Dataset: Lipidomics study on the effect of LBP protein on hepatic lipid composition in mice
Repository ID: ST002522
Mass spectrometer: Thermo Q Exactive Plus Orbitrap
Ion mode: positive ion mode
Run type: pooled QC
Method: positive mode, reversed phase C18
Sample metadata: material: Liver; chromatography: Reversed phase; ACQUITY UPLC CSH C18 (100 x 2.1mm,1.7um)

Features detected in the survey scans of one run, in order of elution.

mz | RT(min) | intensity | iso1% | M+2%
1189.771 | 12.11 | 8.0e5 | 78 | 28
645.547 | 12.11 | 6.0e5 | 46 | -
828.591 | 12.11 | 5.2e5 | - | -
567.621 | 12.11 | 4.7e5 | 47 | -
581.636 | 12.11 | 4.7e5 | 54 | -
782.609 | 12.13 | 3.1e6 | 50 | -
669.539 | 12.13 | 1.4e6 | 30 | -
743.583 | 12.13 | 1.2e6 | 56 | 15
622.616 | 12.13 | 8.7e5 | 37 | -
847.632 | 12.13 | 5.9e5 | 48 | -
678.570 | 12.13 | 5.5e5 | - | -
822.603 | 12.13 | 4.6e5 | - | -
280.164 | 12.13 | 4.4e5 | - | -
520.511 | 12.15 | 1.1e7 | 36 | 7
716.622 | 12.15 | 4.1e6 | 46 | 20
890.667 | 12.15 | 2.1e6 | 54 | 21
828.651 | 12.15 | 1.5e6 | 58 | -
606.585 | 12.15 | 1.0e6 | 41 | -
671.564 | 12.15 | 7.7e5 | 59 | -
794.646 | 12.15 | 6.1e5 | - | -
1108.778 | 12.15 | 4.4e5 | - | -
612.595 | 12.15 | 4.4e5 | - | -
709.520 | 12.18 | 3.8e6 | 49 | 17
785.236 | 12.18 | 2.9e6 | 58 | 48
650.575 | 12.18 | 2.4e6 | 38 | -
760.304 | 12.18 | 1.1e6 | - | -
760.159 | 12.18 | 1.1e6 | - | -
542.493 | 12.18 | 1.0e6 | 53 | -
743.201 | 12.18 | 9.7e5 | 72 | 53
628.568 | 12.18 | 8.4e5 | 42 | -
788.255 | 12.18 | 8.3e5 | - | -
787.260 | 12.18 | 7.6e5 | - | -
299.063 | 12.18 | 6.9e5 | - | -
655.531 | 12.20 | 3.1e6 | 48 | 12
602.552 | 12.20 | 2.1e6 | 38 | -
580.569 | 12.20 | 2.0e6 | 43 | -
798.604 | 12.20 | 1.6e6 | 44 | 12
562.558 | 12.20 | 1.2e6 | 27 | -
744.631 | 12.20 | 1.1e6 | 60 | -
652.555 | 12.20 | 6.0e5 | - | -
288.923 | 12.20 | 4.7e5 | - | -
820.587 | 12.20 | 4.4e5 | - | -
671.505 | 12.20 | 4.2e5 | - | -
269.227 | 12.22 | 1.8e6 | - | -
563.446 | 12.22 | 9.4e5 | - | -
523.453 | 12.22 | 5.7e5 | 48 | -
541.464 | 12.22 | 5.4e5 | - | -
876.804 | 12.24 | 1.9e6 | 55 | -
874.789 | 12.24 | 1.0e6 | - | -
824.620 | 12.24 | 1.0e6 | - | -
875.793 | 12.24 | 9.5e5 | - | -
881.760 | 12.24 | 8.7e5 | - | -
902.820 | 12.24 | 8.6e5 | - | -
826.672 | 12.24 | 7.3e5 | 65 | -
904.835 | 12.24 | 5.9e5 | - | -
879.745 | 12.24 | 5.6e5 | 60 | -
850.788 | 12.24 | 4.8e5 | - | -
752.562 | 12.27 | 6.4e5 | 49 | -
792.675 | 12.27 | 6.2e5 | - | -
481.520 | 12.27 | 6.1e5 | - | -
796.670 | 12.27 | 4.4e5 | - | -
780.594 | 12.29 | 7.6e6 | 49 | -
730.578 | 12.29 | 2.4e6 | 43 | -
802.576 | 12.29 | 1.8e6 | 45 | -
719.563 | 12.29 | 1.5e6 | 51 | -
850.678 | 12.29 | 1.4e6 | 52 | 17
828.696 | 12.29 | 1.2e6 | 44 | -
824.559 | 12.29 | 5.9e5 | 54 | -
632.602 | 12.29 | 5.8e5 | 41 | -
800.657 | 12.31 | 2.2e6 | 50 | -
769.599 | 12.31 | 2.2e6 | 54 | -
654.583 | 12.31 | 7.8e5 | - | -
785.571 | 12.31 | 4.2e5 | - | -
824.663 | 12.33 | 1.9e6 | 54 | -
651.536 | 12.33 | 1.8e6 | - | -
625.520 | 12.33 | 1.3e6 | - | -
795.612 | 12.33 | 5.1e5 | - | -
620.565 | 12.33 | 4.7e5 | - | -
591.499 | 12.35 | 1.1e7 | 40 | 8
838.633 | 12.35 | 5.9e6 | 51 | -
812.619 | 12.35 | 4.1e6 | 69 | -
764.644 | 12.35 | 3.0e6 | 54 | 20
972.739 | 12.35 | 2.7e6 | 61 | -
802.683 | 12.35 | 2.1e6 | 59 | -
607.474 | 12.35 | 1.6e6 | 40 | -
994.721 | 12.35 | 1.6e6 | 67 | -
646.581 | 12.35 | 1.4e6 | - | -
1160.008 | 12.35 | 1.3e6 | 79 | -
629.553 | 12.35 | 1.2e6 | - | -
771.657 | 12.35 | 6.8e5 | - | -
775.672 | 12.35 | 6.2e5 | - | -
818.657 | 12.38 | 5.5e6 | - | -
836.171 | 12.38 | 2.6e6 | - | -
903.659 | 12.38 | 2.3e6 | 53 | -
706.579 | 12.38 | 7.1e5 | - | -
1626.368 | 12.40 | 1.1e7 | 92 | 60
851.643 | 12.40 | 8.5e6 | 55 | 20
842.668 | 12.40 | 7.5e6 | 55 | 14
551.506 | 12.40 | 6.8e6 | 43 | 7
1649.353 | 12.40 | 4.0e6 | - | -
